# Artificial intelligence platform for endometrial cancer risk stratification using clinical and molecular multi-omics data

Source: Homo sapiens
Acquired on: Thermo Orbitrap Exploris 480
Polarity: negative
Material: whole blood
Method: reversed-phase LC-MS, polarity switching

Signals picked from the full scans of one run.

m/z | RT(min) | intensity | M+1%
471.311 | 7.11 | 1.1e6 | -
177.092 | 7.11 | 1.1e6 | -
445.297 | 7.11 | 8.7e5 | -
225.111 | 7.12 | 4.1e6 | 12
277.181 | 7.12 | 2.8e6 | 25
115.076 | 7.12 | 2.3e6 | -
249.111 | 7.12 | 1.6e6 | 19
201.150 | 7.12 | 1.5e6 | -
195.103 | 7.12 | 8.4e5 | -
329.233 | 7.13 | 4.0e6 | 22
193.160 | 7.13 | 2.9e6 | 15
249.186 | 7.13 | 2.0e6 | 19
375.179 | 7.13 | 1.7e6 | 22
337.238 | 7.13 | 1.5e6 | 28
471.242 | 7.13 | 1.4e6 | 23
298.185 | 7.13 | 1.2e6 | -
211.152 | 7.13 | 8.6e5 | -
192.115 | 7.13 | 7.9e5 | -
528.177 | 7.13 | 6.2e5 | -
305.212 | 7.13 | 5.9e5 | -
236.105 | 7.15 | 6.7e6 | 15
221.155 | 7.15 | 4.8e6 | 15
378.153 | 7.15 | 2.0e6 | 21
220.147 | 7.15 | 1.9e6 | -
183.139 | 7.15 | 1.3e6 | -
341.170 | 7.15 | 1.0e6 | 27
445.280 | 7.15 | 7.5e5 | -
447.259 | 7.15 | 7.2e5 | -
291.160 | 7.15 | 5.9e5 | -
510.253 | 7.16 | 6.0e6 | 31
227.129 | 7.16 | 2.5e6 | 14
279.158 | 7.16 | 2.3e6 | 14
211.134 | 7.16 | 1.9e6 | -
319.131 | 7.16 | 1.7e6 | 24
295.624 | 7.16 | 1.5e6 | 31
435.221 | 7.16 | 1.5e6 | 37
336.657 | 7.16 | 1.3e6 | 29
255.620 | 7.16 | 1.1e6 | 48
269.137 | 7.16 | 1.1e6 | -
272.111 | 7.16 | 9.2e5 | -
185.118 | 7.16 | 9.2e5 | -
453.301 | 7.16 | 7.3e5 | -
484.199 | 7.16 | 6.1e5 | -
345.171 | 7.17 | 8.7e5 | -
532.235 | 7.17 | 8.0e5 | 42
247.170 | 7.17 | 7.0e5 | -
215.165 | 7.17 | 5.9e5 | -
121.029 | 7.18 | 3.1e6 | -
371.191 | 7.18 | 3.0e6 | 20
281.248 | 7.18 | 1.6e6 | -
543.376 | 7.18 | 1.5e6 | 36
493.244 | 7.18 | 1.4e6 | 27
226.181 | 7.18 | 1.1e6 | -
489.285 | 7.18 | 8.9e5 | -
625.359 | 7.19 | 5.7e6 | 35
312.176 | 7.19 | 5.4e6 | 40
309.668 | 7.19 | 2.1e6 | 35
343.129 | 7.19 | 1.1e6 | -
227.165 | 7.19 | 7.7e5 | -
308.661 | 7.19 | 7.6e5 | -
344.157 | 7.19 | 7.1e5 | 31
469.365 | 7.20 | 5.5e6 | 30
532.360 | 7.20 | 1.8e6 | 22
647.342 | 7.20 | 1.5e6 | 40
401.201 | 7.20 | 1.4e6 | 20
485.327 | 7.20 | 1.0e6 | 43
264.158 | 7.20 | 7.0e5 | -
225.150 | 7.20 | 6.3e5 | -
611.379 | 7.21 | 3.3e6 | 42
331.191 | 7.21 | 2.3e6 | 23
305.176 | 7.21 | 1.6e6 | 21
213.186 | 7.21 | 1.0e6 | -
295.154 | 7.21 | 1.0e6 | 22
528.263 | 7.22 | 5.0e6 | 32
83.025 | 7.22 | 3.8e6 | -
550.245 | 7.22 | 2.2e6 | 33
303.668 | 7.22 | 1.4e6 | 48
304.630 | 7.22 | 7.9e5 | -
545.145 | 7.22 | 7.7e5 | -
453.232 | 7.22 | 5.8e5 | -
253.083 | 7.23 | 5.6e6 | 10
401.302 | 7.23 | 1.1e6 | -
503.321 | 7.23 | 1.1e6 | -
367.135 | 7.23 | 9.9e5 | -
223.170 | 7.23 | 8.2e5 | -
264.625 | 7.23 | 7.7e5 | -
223.020 | 7.23 | 6.8e5 | -
399.186 | 7.24 | 2.4e6 | 20
225.070 | 7.24 | 2.0e6 | 28
433.280 | 7.24 | 1.8e6 | 30
237.149 | 7.24 | 1.8e6 | -
627.374 | 7.24 | 1.3e6 | 34
147.118 | 7.24 | 7.0e5 | -
360.025 | 7.24 | 6.0e5 | -
497.291 | 7.24 | 5.9e5 | -
489.270 | 7.26 | 2.7e6 | 27
279.158 | 7.26 | 1.9e6 | 14
469.297 | 7.26 | 1.5e6 | -
248.132 | 7.26 | 9.6e5 | -
369.154 | 7.26 | 7.0e5 | -
269.176 | 7.27 | 1.6e6 | -
385.205 | 7.27 | 1.1e6 | -
425.200 | 7.27 | 1.0e6 | -
387.184 | 7.27 | 9.4e5 | -
298.127 | 7.27 | 5.7e5 | -
511.302 | 7.28 | 4.4e6 | 27
919.602 | 7.28 | 3.8e6 | 55
516.294 | 7.28 | 3.3e6 | -
612.312 | 7.28 | 2.7e6 | 34
506.265 | 7.28 | 2.6e6 | 26
897.620 | 7.28 | 2.3e6 | 51
548.232 | 7.28 | 2.0e6 | 46
470.287 | 7.28 | 1.7e6 | 30
239.165 | 7.28 | 1.4e6 | -
469.226 | 7.28 | 9.9e5 | -
386.306 | 7.28 | 8.4e5 | -
343.212 | 7.28 | 6.3e5 | -
225.186 | 7.29 | 5.3e6 | 15
567.317 | 7.29 | 4.4e6 | 34
121.029 | 7.29 | 3.6e6 | -
445.296 | 7.29 | 1.5e6 | 19
589.298 | 7.29 | 1.0e6 | -
487.343 | 7.29 | 7.9e5 | -
598.296 | 7.29 | 6.7e5 | -
431.718 | 7.29 | 6.4e5 | -
282.179 | 7.29 | 5.9e5 | -
430.296 | 7.30 | 2.6e6 | 23
179.108 | 7.30 | 2.3e6 | -
375.183 | 7.30 | 1.4e6 | -
477.192 | 7.30 | 8.9e5 | -
480.167 | 7.30 | 8.4e5 | -
336.160 | 7.30 | 7.7e5 | -
169.123 | 7.31 | 2.8e6 | -
390.239 | 7.31 | 1.2e6 | -
389.269 | 7.31 | 1.2e6 | 36
291.083 | 7.32 | 6.5e6 | -
83.025 | 7.32 | 5.8e6 | -
285.989 | 7.32 | 5.4e6 | -
96.960 | 7.32 | 5.0e6 | -
283.264 | 7.32 | 4.5e6 | 23
341.999 | 7.32 | 4.4e6 | 10
112.986 | 7.32 | 4.4e6 | -
99.926 | 7.32 | 3.4e6 | -
281.248 | 7.32 | 2.7e6 | -
738.419 | 7.32 | 2.1e6 | 42
132.923 | 7.32 | 2.0e6 | -
347.003 | 7.32 | 1.9e6 | -
549.289 | 7.32 | 1.8e6 | 40
235.170 | 7.32 | 1.7e6 | 20
174.002 | 7.32 | 1.7e6 | -
760.401 | 7.32 | 1.6e6 | 41
116.972 | 7.32 | 1.5e6 | -
96.970 | 7.32 | 1.5e6 | -
479.301 | 7.32 | 1.4e6 | 32
78.959 | 7.32 | 1.2e6 | -
275.165 | 7.32 | 1.2e6 | -
435.311 | 7.32 | 1.2e6 | -
279.233 | 7.32 | 1.1e6 | -
134.895 | 7.32 | 1.1e6 | -
347.064 | 7.32 | 1.1e6 | -
94.981 | 7.32 | 8.2e5 | -
194.906 | 7.32 | 7.9e5 | -
75.009 | 7.32 | 7.3e5 | -
177.128 | 7.32 | 7.1e5 | -
315.041 | 7.32 | 6.9e5 | -
305.080 | 7.32 | 6.3e5 | -
327.079 | 7.32 | 5.8e5 | -
241.999 | 7.32 | 5.8e5 | -
205.123 | 7.32 | 5.7e5 | -
352.101 | 7.33 | 5.4e6 | 15
321.147 | 7.33 | 5.3e6 | -
377.270 | 7.33 | 4.9e6 | 21
245.116 | 7.33 | 4.6e6 | 15
371.109 | 7.33 | 4.4e6 | 17
601.200 | 7.33 | 2.7e6 | -
374.083 | 7.33 | 2.6e6 | 15
557.237 | 7.33 | 2.4e6 | -
281.176 | 7.33 | 2.3e6 | -
579.219 | 7.33 | 2.2e6 | 35
357.093 | 7.33 | 1.1e6 | -
325.082 | 7.33 | 1.0e6 | -
647.341 | 7.33 | 9.3e5 | 37
367.049 | 7.33 | 8.8e5 | -
453.112 | 7.33 | 8.1e5 | -
447.295 | 7.33 | 7.4e5 | -
280.612 | 7.33 | 7.4e5 | -
249.113 | 7.33 | 7.0e5 | -
318.980 | 7.33 | 6.1e5 | -
459.061 | 7.33 | 6.0e5 | -
473.289 | 7.34 | 1.2e6 | -
275.126 | 7.36 | 1.8e6 | 17
459.274 | 7.36 | 1.2e6 | 46
312.678 | 7.36 | 1.0e6 | -
175.113 | 7.36 | 6.9e5 | -
194.082 | 7.37 | 4.9e6 | 11
517.300 | 7.37 | 1.0e6 | -
215.165 | 7.37 | 1.0e6 | -
258.147 | 7.37 | 7.6e5 | -
249.149 | 7.38 | 4.1e6 | 19
453.301 | 7.38 | 4.0e6 | 31
